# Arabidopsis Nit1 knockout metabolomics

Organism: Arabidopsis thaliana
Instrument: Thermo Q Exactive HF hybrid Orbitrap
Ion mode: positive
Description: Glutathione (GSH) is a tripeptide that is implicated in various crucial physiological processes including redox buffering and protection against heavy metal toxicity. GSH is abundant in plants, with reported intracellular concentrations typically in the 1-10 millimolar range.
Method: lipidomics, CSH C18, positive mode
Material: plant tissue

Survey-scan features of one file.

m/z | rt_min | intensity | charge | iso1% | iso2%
451.358 | 5.83 | 2.1e6 | 1 | 39 | 8
503.410 | 5.83 | 1.7e6 | 1 | 31 | -
864.574 | 5.83 | 1.3e6 | 1 | 47 | 17
478.390 | 5.83 | 9.6e5 | 1 | 35 | -
551.426 | 5.83 | 9.6e5 | 1 | 45 | -
366.264 | 5.83 | 1.4e6 | 1 | 24 | -
160.023 | 5.84 | 5.3e5 | - | - | -
242.121 | 5.85 | 6.1e5 | - | - | -
749.625 | 5.85 | 4.2e6 | 1 | 60 | 17
723.520 | 5.85 | 2.9e6 | 1 | 59 | 20
629.456 | 5.85 | 2.7e6 | 1 | 36 | 13
662.574 | 5.85 | 2.6e6 | 1 | 41 | -
573.488 | 5.85 | 2.5e6 | 1 | 42 | 10
789.617 | 5.85 | 2.3e6 | 1 | 62 | 19
313.274 | 5.85 | 2.1e6 | 1 | 18 | -
335.258 | 5.85 | 1.9e6 | 1 | 19 | -
152.129 | 5.85 | 1.5e6 | - | - | -
152.133 | 5.85 | 1.1e6 | - | - | -
740.549 | 5.85 | 9.4e5 | 1 | 43 | -
152.379 | 5.85 | 6.1e5 | - | - | -
745.502 | 5.85 | 5.1e5 | 1 | 47 | -
153.367 | 5.85 | 5.0e5 | - | - | -
768.578 | 5.85 | 5.0e5 | 1 | 45 | -
671.440 | 5.85 | 5.0e5 | 1 | 43 | -
617.516 | 5.86 | 1.5e6 | 1 | 48 | -
214.102 | 5.86 | 1.4e6 | - | - | -
337.274 | 5.86 | 8.7e5 | 1 | 26 | -
655.472 | 5.86 | 7.6e5 | 1 | 47 | -
490.427 | 5.87 | 7.9e5 | 1 | 39 | -
767.632 | 5.87 | 5.7e5 | 1 | 46 | -
1165.011 | 5.87 | 9.9e5 | 1 | 99 | -
792.606 | 5.87 | 8.4e5 | 1 | 62 | -
800.657 | 5.87 | 6.8e5 | 1 | 63 | -
732.497 | 5.87 | 6.0e5 | - | - | -
599.505 | 5.87 | 5.9e5 | - | - | -
534.525 | 5.88 | 4.6e6 | 1 | 39 | 9
707.493 | 5.88 | 3.5e6 | - | - | -
736.544 | 5.88 | 2.7e6 | 1 | 55 | 13
165.861 | 5.88 | 2.5e6 | - | - | -
165.865 | 5.88 | 1.5e6 | 2 | 10 | -
166.111 | 5.88 | 1.1e6 | - | - | -
664.392 | 5.88 | 7.4e5 | - | - | -
170.122 | 5.88 | 7.1e5 | - | - | -
731.493 | 5.88 | 6.9e5 | - | - | -
187.637 | 5.88 | 6.8e5 | - | - | -
166.116 | 5.88 | 6.5e5 | - | - | -
754.558 | 5.88 | 5.9e5 | 1 | 25 | -
170.117 | 5.89 | 1.1e6 | - | - | -
748.595 | 5.89 | 6.3e5 | 1 | 29 | -
473.400 | 5.90 | 2.3e6 | 1 | 35 | -
722.532 | 5.90 | 6.8e5 | - | - | -
554.543 | 5.90 | 1.2e6 | - | - | -
607.392 | 5.90 | 8.2e5 | 1 | 52 | -
574.518 | 5.91 | 3.0e6 | 1 | 41 | -
800.618 | 5.91 | 1.5e6 | - | - | -
856.608 | 5.91 | 1.3e6 | 1 | 62 | 34
406.795 | 5.91 | 1.0e6 | 2 | 40 | -
701.411 | 5.91 | 6.9e5 | 1 | 55 | -
848.506 | 5.91 | 5.5e5 | 1 | 62 | -
812.581 | 5.91 | 5.2e5 | - | - | -
887.567 | 5.94 | 1.1e6 | 1 | 53 | 21
503.410 | 5.94 | 9.4e5 | 1 | 38 | -
801.621 | 5.94 | 8.0e5 | - | - | -
520.437 | 5.94 | 7.1e5 | 1 | 51 | -
194.888 | 5.95 | 4.8e5 | - | - | -
339.290 | 5.96 | 3.8e6 | 1 | 25 | 4
577.520 | 5.96 | 3.7e6 | 1 | 42 | -
595.531 | 5.96 | 1.5e6 | - | - | -
612.559 | 5.96 | 5.4e5 | - | - | -
611.557 | 5.96 | 5.1e5 | - | - | -
802.642 | 5.97 | 3.7e6 | 1 | 47 | 17
770.571 | 5.97 | 3.1e6 | 1 | 47 | 12
795.540 | 5.97 | 1.4e6 | 1 | 43 | -
325.221 | 5.97 | 8.0e5 | 1 | 10 | -
664.604 | 5.97 | 5.0e5 | 1 | 47 | -
436.343 | 5.97 | 9.6e5 | - | - | -
420.810 | 5.97 | 7.9e5 | 2 | 43 | -
840.614 | 5.97 | 6.1e5 | 1 | 49 | -
909.539 | 5.98 | 2.1e6 | 1 | 68 | 35
596.527 | 5.98 | 1.9e6 | 1 | 40 | 10
865.528 | 5.98 | 1.6e6 | 1 | 53 | 20
891.528 | 5.98 | 1.0e6 | 1 | 67 | 44
723.522 | 5.98 | 7.4e5 | 1 | 43 | -
931.522 | 5.98 | 5.2e5 | 1 | 70 | -
762.602 | 5.99 | 2.1e6 | 1 | 51 | 14
233.113 | 6.00 | 5.3e5 | - | - | -
601.482 | 6.00 | 6.4e5 | 1 | 50 | -
812.694 | 6.02 | 1.3e6 | 1 | 65 | 28
925.537 | 6.02 | 1.1e6 | 1 | 85 | 35
766.653 | 6.02 | 5.4e5 | 1 | 66 | -
341.306 | 6.02 | 5.1e5 | - | - | -
475.430 | 6.02 | 5.1e5 | 1 | 34 | -
796.611 | 6.02 | 3.5e6 | 1 | 54 | 15
751.553 | 6.02 | 1.1e6 | 1 | 56 | 20
773.534 | 6.02 | 9.9e5 | 1 | 57 | 18
455.374 | 6.02 | 5.5e5 | 1 | 30 | -
214.106 | 6.03 | 5.0e5 | - | - | -
301.141 | 6.04 | 3.5e6 | 1 | 20 | -
413.267 | 6.04 | 7.5e5 | - | - | -
603.463 | 6.04 | 6.3e5 | 1 | 52 | -
258.098 | 6.04 | 6.0e5 | - | - | -
188.055 | 6.04 | 5.3e5 | - | - | -
324.217 | 6.05 | 4.3e6 | - | - | -
903.565 | 6.05 | 2.5e6 | 1 | 58 | 25
812.579 | 6.05 | 6.7e5 | 1 | 54 | -
228.105 | 6.05 | 5.7e5 | - | - | -
782.646 | 6.06 | 1.5e6 | 1 | 59 | -
428.389 | 6.06 | 6.3e5 | 1 | 41 | -
236.168 | 6.07 | 1.7e6 | - | - | -
810.599 | 6.07 | 1.7e6 | 1 | 48 | -
767.635 | 6.07 | 1.7e6 | 1 | 53 | 21
811.673 | 6.07 | 6.9e5 | - | - | -
909.240 | 6.07 | 4.9e5 | 1 | 85 | 53
654.604 | 6.08 | 3.0e6 | 1 | 48 | 13
131.163 | 6.08 | 1.6e6 | - | - | -
366.265 | 6.08 | 1.5e6 | 1 | 22 | -
197.151 | 6.08 | 6.0e5 | - | - | -
887.731 | 6.08 | 5.9e5 | 1 | 55 | -
908.240 | 6.08 | 4.8e5 | - | - | -
200.074 | 6.10 | 6.5e5 | - | - | -
800.626 | 6.10 | 3.8e6 | 1 | 53 | 16
814.634 | 6.10 | 2.0e6 | 1 | 58 | -
969.650 | 6.10 | 9.6e5 | 1 | 74 | 23
840.647 | 6.10 | 9.2e5 | 1 | 24 | -
852.649 | 6.10 | 8.7e5 | 1 | 63 | 20
478.390 | 6.10 | 8.5e5 | 1 | 34 | -
758.570 | 6.10 | 5.6e5 | - | - | -
187.062 | 6.11 | 9.8e5 | - | - | -
187.058 | 6.11 | 5.8e5 | - | - | -
242.121 | 6.11 | 5.5e5 | - | - | -
907.534 | 6.13 | 2.4e6 | 1 | 57 | 24
856.608 | 6.13 | 1.1e6 | 1 | 46 | -
891.529 | 6.13 | 8.9e5 | - | - | -
723.521 | 6.13 | 5.2e5 | 1 | 37 | -
236.074 | 6.13 | 9.0e5 | - | - | -
141.001 | 6.14 | 4.3e6 | 1 | 6 | -
214.102 | 6.14 | 1.4e6 | - | - | -
216.095 | 6.14 | 9.4e5 | - | - | -
159.031 | 6.14 | 8.1e5 | - | - | -
927.097 | 6.16 | 5.9e5 | - | - | -
304.210 | 6.16 | 5.8e5 | - | - | -
894.057 | 6.17 | 6.4e5 | - | - | -
615.247 | 6.17 | 6.0e5 | - | - | -
223.632 | 6.18 | 4.9e6 | 2 | 16 | -
223.389 | 6.18 | 3.8e6 | 2 | 38 | -
980.648 | 6.18 | 3.6e6 | 1 | 70 | 41
223.639 | 6.18 | 2.9e6 | - | - | -
994.666 | 6.18 | 2.2e6 | 1 | 85 | 46
720.554 | 6.18 | 1.9e6 | - | - | -
834.532 | 6.18 | 8.5e5 | 1 | 62 | -
1008.682 | 6.18 | 8.4e5 | 1 | 76 | 56
953.603 | 6.18 | 7.4e5 | - | - | -
878.522 | 6.18 | 6.8e5 | 1 | 79 | -
928.169 | 6.18 | 5.2e5 | - | - | -
1090.718 | 6.18 | 5.0e5 | - | - | -
223.130 | 6.19 | 6.1e5 | - | - | -
887.234 | 6.19 | 5.8e5 | - | - | -
901.949 | 6.19 | 5.2e5 | - | - | -
622.541 | 6.19 | 4.9e5 | - | - | -
523.602 | 6.20 | 6.6e5 | - | - | -
522.598 | 6.22 | 1.4e6 | - | - | -
192.141 | 6.22 | 5.8e5 | - | - | -
937.531 | 6.22 | 5.3e5 | 1 | 90 | -
751.552 | 6.23 | 3.0e6 | 1 | 42 | 15
852.671 | 6.23 | 1.3e6 | 1 | 64 | -
721.558 | 6.23 | 9.1e5 | - | - | -
568.428 | 6.23 | 7.0e5 | 1 | 52 | -
908.238 | 6.24 | 5.4e5 | - | - | -
915.526 | 6.24 | 4.0e6 | 1 | 77 | 36
748.661 | 6.24 | 2.8e6 | 1 | 46 | -
870.622 | 6.24 | 2.3e6 | 1 | 52 | 18
552.433 | 6.24 | 1.5e6 | 1 | 40 | -
796.608 | 6.24 | 1.3e6 | 1 | 54 | -
209.081 | 6.24 | 6.0e5 | - | - | -
896.674 | 6.25 | 5.2e5 | 1 | 52 | -
746.572 | 6.27 | 1.2e6 | 1 | 37 | -
749.624 | 6.27 | 5.0e6 | 1 | 50 | 15
939.549 | 6.27 | 2.9e6 | 1 | 70 | 40
543.493 | 6.27 | 1.2e6 | 1 | 43 | -
826.678 | 6.27 | 1.2e6 | 1 | 47 | 19
812.694 | 6.27 | 1.0e6 | 1 | 66 | -
800.661 | 6.27 | 9.1e5 | 1 | 49 | -
696.652 | 6.27 | 8.9e5 | - | - | -
748.616 | 6.27 | 7.8e5 | - | - | -
766.652 | 6.27 | 7.7e5 | 1 | 52 | -
203.180 | 6.27 | 5.9e5 | - | - | -
217.195 | 6.27 | 5.4e5 | - | - | -
141.001 | 6.28 | 3.7e6 | - | - | -
214.102 | 6.28 | 1.2e6 | - | - | -
737.622 | 6.29 | 4.6e6 | 1 | 63 | 18
760.699 | 6.29 | 2.7e6 | 1 | 61 | 19
907.534 | 6.29 | 1.6e6 | 1 | 60 | -
810.601 | 6.29 | 1.1e6 | 1 | 53 | 9
866.590 | 6.29 | 7.6e5 | 1 | 54 | -
848.661 | 6.29 | 7.0e5 | 1 | 53 | -
759.677 | 6.29 | 5.7e5 | - | - | -
789.617 | 6.30 | 2.4e6 | 1 | 60 | 17
849.275 | 6.31 | 7.3e5 | 1 | 71 | -
552.515 | 6.32 | 2.5e6 | 1 | 40 | 9
786.668 | 6.32 | 2.2e6 | - | - | -
848.273 | 6.32 | 7.6e5 | - | - | -
631.471 | 6.32 | 2.9e6 | 1 | 41 | 10
593.515 | 6.32 | 2.5e6 | 1 | 44 | 10
152.632 | 6.32 | 1.8e6 | - | - | -
152.636 | 6.32 | 1.2e6 | - | - | -
683.484 | 6.32 | 7.5e5 | 1 | 61 | -
152.883 | 6.32 | 7.3e5 | - | - | -
271.242 | 6.32 | 6.0e5 | - | - | -
152.887 | 6.32 | 5.2e5 | - | - | -
867.543 | 6.33 | 1.9e6 | 1 | 57 | 19
263.237 | 6.33 | 8.6e5 | - | - | -
782.646 | 6.33 | 7.6e5 | - | - | -
153.871 | 6.33 | 6.5e5 | - | - | -
673.456 | 6.35 | 6.6e5 | 1 | 70 | 34
233.113 | 6.35 | 5.4e5 | - | - | -
931.596 | 6.35 | 1.1e6 | 1 | 63 | 31
171.149 | 6.35 | 5.4e5 | - | - | -
131.163 | 6.37 | 1.6e6 | - | - | -
301.141 | 6.38 | 3.9e6 | 1 | 20 | -
664.589 | 6.38 | 1.3e6 | - | - | -
413.267 | 6.38 | 9.5e5 | 1 | 24 | -
657.487 | 6.38 | 5.2e5 | 1 | 51 | -
852.655 | 6.40 | 2.6e6 | 1 | 57 | 17
830.673 | 6.40 | 2.2e6 | 1 | 49 | -
794.569 | 6.40 | 2.2e6 | 1 | 54 | 19
878.670 | 6.40 | 2.1e6 | 1 | 55 | 18
856.689 | 6.40 | 1.6e6 | 1 | 60 | 20
816.550 | 6.40 | 5.8e5 | - | - | -
665.592 | 6.40 | 5.2e5 | - | - | -
769.488 | 6.40 | 5.1e5 | - | - | -
887.570 | 6.41 | 6.6e5 | - | - | -
407.368 | 6.41 | 5.1e5 | 1 | 36 | -
866.666 | 6.43 | 1.0e6 | 1 | 51 | -
798.602 | 6.43 | 6.8e5 | 1 | 51 | 10
578.531 | 6.43 | 5.4e5 | - | - | -
545.509 | 6.44 | 4.0e6 | 1 | 47 | 11
840.650 | 6.44 | 2.5e6 | 1 | 54 | 18
891.566 | 6.44 | 2.3e6 | 1 | 38 | -
748.661 | 6.44 | 2.1e6 | 1 | 72 | 17
892.608 | 6.44 | 1.6e6 | 1 | 51 | -
753.618 | 6.44 | 7.2e5 | 1 | 56 | -
914.590 | 6.44 | 6.3e5 | 1 | 48 | -
896.623 | 6.44 | 5.0e5 | 1 | 63 | -
339.305 | 6.44 | 4.8e5 | 1 | 19 | -
279.153 | 6.45 | 6.2e5 | - | - | -
980.649 | 6.46 | 9.7e5 | 1 | 79 | 45
565.568 | 6.46 | 8.4e5 | 1 | 38 | -
552.515 | 6.47 | 2.2e6 | 1 | 47 | 12
223.382 | 6.47 | 8.8e5 | 2 | 33 | -
223.632 | 6.47 | 6.2e5 | - | - | -
662.572 | 6.47 | 6.2e5 | 1 | 50 | -
223.389 | 6.47 | 5.3e5 | 2 | 33 | -
214.080 | 6.49 | 1.4e6 | - | - | -
1000.737 | 6.49 | 5.4e5 | 1 | 88 | -
568.429 | 6.52 | 3.8e6 | - | - | -
768.579 | 6.52 | 2.2e6 | 1 | 48 | 14
796.611 | 6.52 | 1.3e6 | 1 | 51 | -
862.618 | 6.52 | 1.2e6 | 1 | 66 | 27
773.534 | 6.52 | 1.0e6 | 1 | 49 | 21
838.658 | 6.52 | 5.8e5 | 1 | 59 | -
664.589 | 6.52 | 1.4e6 | 1 | 36 | -
619.530 | 6.52 | 6.0e5 | 1 | 44 | -
892.606 | 6.53 | 6.0e5 | - | - | -
144.175 | 6.53 | 5.0e5 | - | - | -
880.631 | 6.54 | 1.4e6 | 1 | 60 | 22
781.582 | 6.54 | 1.0e6 | 1 | 50 | -
854.665 | 6.54 | 1.0e6 | 1 | 53 | -
160.023 | 6.55 | 5.9e5 | - | - | -
165.128 | 6.56 | 5.1e6 | 1 | 13 | -
301.141 | 6.56 | 4.9e6 | 1 | 18 | 1
679.619 | 6.56 | 4.7e6 | - | - | -
737.622 | 6.56 | 2.6e6 | 1 | 53 | 15
696.591 | 6.56 | 2.1e6 | 1 | 49 | 11
679.432 | 6.56 | 1.9e6 | 1 | 42 | 12
858.624 | 6.56 | 1.6e6 | 1 | 52 | 17
413.267 | 6.56 | 1.5e6 | 1 | 23 | -
782.646 | 6.56 | 1.2e6 | 1 | 52 | -
760.699 | 6.56 | 9.3e5 | 1 | 63 | 22
701.549 | 6.56 | 7.5e5 | 1 | 49 | -
617.603 | 6.56 | 7.3e5 | 1 | 47 | -
787.602 | 6.56 | 4.9e5 | - | - | -
214.102 | 6.57 | 1.3e6 | - | - | -
805.613 | 6.58 | 7.4e5 | 1 | 61 | -
824.618 | 6.59 | 2.3e6 | 1 | 58 | 15
800.659 | 6.59 | 1.6e6 | - | - | -
434.825 | 6.59 | 9.6e5 | 2 | 51 | -
1029.702 | 6.59 | 7.1e5 | 1 | 84 | 23
868.643 | 6.59 | 6.6e5 | 1 | 80 | -
846.600 | 6.59 | 6.2e5 | 1 | 64 | -
363.269 | 6.60 | 1.5e6 | 1 | 26 | -
748.661 | 6.60 | 1.4e6 | 1 | 53 | 16
753.618 | 6.61 | 7.3e5 | 1 | 46 | -
654.604 | 6.62 | 4.2e6 | 1 | 44 | 11
702.602 | 6.62 | 3.3e6 | 1 | 46 | 12
695.614 | 6.62 | 2.2e6 | 1 | 53 | -
848.660 | 6.62 | 2.1e6 | 1 | 61 | 25
676.586 | 6.62 | 1.9e6 | 1 | 44 | 9
826.678 | 6.62 | 1.8e6 | 1 | 55 | -
562.536 | 6.62 | 1.7e6 | 1 | 52 | 12
820.585 | 6.62 | 1.4e6 | 1 | 57 | 18
730.651 | 6.62 | 1.4e6 | 1 | 59 | -
822.644 | 6.62 | 1.2e6 | 1 | 45 | -
327.305 | 6.62 | 1.2e6 | 1 | 29 | -
801.662 | 6.62 | 8.8e5 | - | - | -
807.594 | 6.62 | 7.2e5 | - | - | -
842.565 | 6.62 | 5.6e5 | 1 | 42 | -
410.779 | 6.62 | 5.4e5 | 2 | 57 | -
581.549 | 6.62 | 5.4e5 | - | - | -
285.258 | 6.62 | 5.1e5 | - | - | -
585.501 | 6.63 | 9.2e5 | 1 | 38 | -
735.607 | 6.63 | 8.0e5 | 1 | 60 | -
608.578 | 6.63 | 7.7e5 | 1 | 54 | -
279.153 | 6.64 | 6.5e5 | - | - | -
624.557 | 6.65 | 1.5e6 | 1 | 51 | 12
629.513 | 6.65 | 1.0e6 | 1 | 37 | -
751.552 | 6.66 | 1.3e6 | 1 | 46 | -
1147.329 | 6.68 | 7.2e5 | 1 | 102 | 57
1146.328 | 6.68 | 5.8e5 | - | - | -
766.653 | 6.68 | 3.9e6 | - | - | -
236.168 | 6.68 | 1.9e6 | - | - | -
811.673 | 6.68 | 1.8e6 | - | - | -
205.123 | 6.68 | 9.8e5 | 1 | 11 | -
788.609 | 6.68 | 9.6e5 | - | - | -
209.081 | 6.68 | 9.0e5 | 1 | 8 | -
557.436 | 6.68 | 8.9e5 | 1 | 46 | -
271.242 | 6.68 | 7.8e5 | 1 | 12 | -
847.575 | 6.68 | 7.7e5 | - | - | -
848.580 | 6.68 | 7.2e5 | 1 | 44 | 44
203.180 | 6.68 | 5.9e5 | - | - | -
625.499 | 6.68 | 5.2e5 | 1 | 58 | -
191.107 | 6.69 | 3.6e6 | 1 | 12 | -
805.590 | 6.69 | 2.3e6 | 1 | 62 | 18
407.368 | 6.69 | 1.8e6 | 1 | 32 | -
599.483 | 6.69 | 1.6e6 | 1 | 50 | 17
667.546 | 6.69 | 1.5e6 | 1 | 45 | 15
697.630 | 6.69 | 1.4e6 | - | - | -
580.546 | 6.69 | 1.3e6 | - | - | -
475.431 | 6.69 | 1.3e6 | 1 | 40 | -
339.305 | 6.69 | 1.3e6 | 1 | 32 | -
489.374 | 6.69 | 1.2e6 | 1 | 25 | -
478.390 | 6.69 | 1.2e6 | 1 | 36 | -
531.421 | 6.69 | 1.1e6 | 1 | 43 | -
151.076 | 6.69 | 1.1e6 | - | - | -
421.311 | 6.69 | 9.2e5 | 1 | 32 | -
395.368 | 6.69 | 9.1e5 | 1 | 30 | -
281.165 | 6.69 | 9.0e5 | - | - | -
983.260 | 6.69 | 8.5e5 | 1 | 89 | 42
982.259 | 6.69 | 8.2e5 | - | - | -
748.616 | 6.69 | 8.1e5 | - | - | -
463.431 | 6.69 | 7.8e5 | 1 | 31 | -
463.358 | 6.69 | 7.3e5 | 1 | 37 | -
350.255 | 6.69 | 6.9e5 | - | - | -
217.195 | 6.69 | 6.8e5 | - | - | -
196.162 | 6.69 | 6.7e5 | 2 | 16 | -
355.264 | 6.69 | 6.1e5 | 1 | 19 | -
840.613 | 6.69 | 5.7e5 | 1 | 53 | -
187.403 | 6.69 | 5.7e5 | - | - | -
395.295 | 6.69 | 5.3e5 | - | - | -
367.268 | 6.69 | 5.3e5 | - | - | -
857.605 | 6.69 | 5.1e5 | - | - | -
679.619 | 6.70 | 3.9e6 | - | - | -
480.515 | 6.70 | 1.6e6 | 1 | 29 | -
732.666 | 6.70 | 1.2e6 | 1 | 45 | 8
1029.702 | 6.70 | 8.3e5 | 1 | 66 | -
543.494 | 6.70 | 6.1e5 | 1 | 39 | -
1024.750 | 6.70 | 5.3e5 | 1 | 83 | -
892.686 | 6.70 | 3.6e6 | 1 | 62 | 14
214.106 | 6.71 | 5.7e5 | - | - | -
812.619 | 6.73 | 3.5e6 | 1 | 56 | 15
419.352 | 6.73 | 2.3e6 | 1 | 28 | -
531.478 | 6.73 | 1.9e6 | 1 | 38 | -
708.651 | 6.73 | 1.2e6 | 1 | 35 | -
816.649 | 6.73 | 1.0e6 | 1 | 53 | -
137.123 | 6.73 | 8.6e5 | - | - | -
692.599 | 6.73 | 8.4e5 | 1 | 35 | -
492.442 | 6.73 | 5.9e5 | 1 | 17 | -
903.565 | 6.73 | 5.9e5 | - | - | -
553.461 | 6.73 | 5.5e5 | 1 | 20 | -
137.127 | 6.73 | 5.4e5 | - | - | -
862.618 | 6.73 | 5.2e5 | 1 | 46 | -
698.632 | 6.74 | 1.3e6 | 1 | 42 | -
695.614 | 6.74 | 8.0e5 | - | - | -
730.651 | 6.74 | 6.1e5 | 1 | 59 | -
163.133 | 6.75 | 1.8e6 | - | - | -
165.128 | 6.75 | 5.8e5 | - | - | -
886.692 | 6.75 | 4.9e5 | 1 | 69 | -
907.596 | 6.77 | 2.8e6 | 1 | 67 | 24
586.542 | 6.78 | 2.4e6 | 1 | 35 | 7
591.497 | 6.78 | 2.2e6 | 1 | 44 | 8
551.504 | 6.78 | 1.2e6 | 1 | 45 | -
891.541 | 6.78 | 8.7e5 | 1 | 47 | -
751.552 | 6.78 | 6.5e5 | 1 | 60 | -
141.001 | 6.82 | 3.8e6 | - | - | -
216.095 | 6.82 | 1.0e6 | - | - | -
456.421 | 6.83 | 5.7e5 | 1 | 36 | -
693.566 | 6.83 | 1.5e6 | 1 | 47 | 11
786.676 | 6.83 | 9.2e5 | 1 | 45 | 19
411.786 | 6.83 | 8.9e5 | 2 | 66 | -
751.639 | 6.83 | 8.2e5 | 1 | 60 | -
829.656 | 6.83 | 6.8e5 | 1 | 68 | -
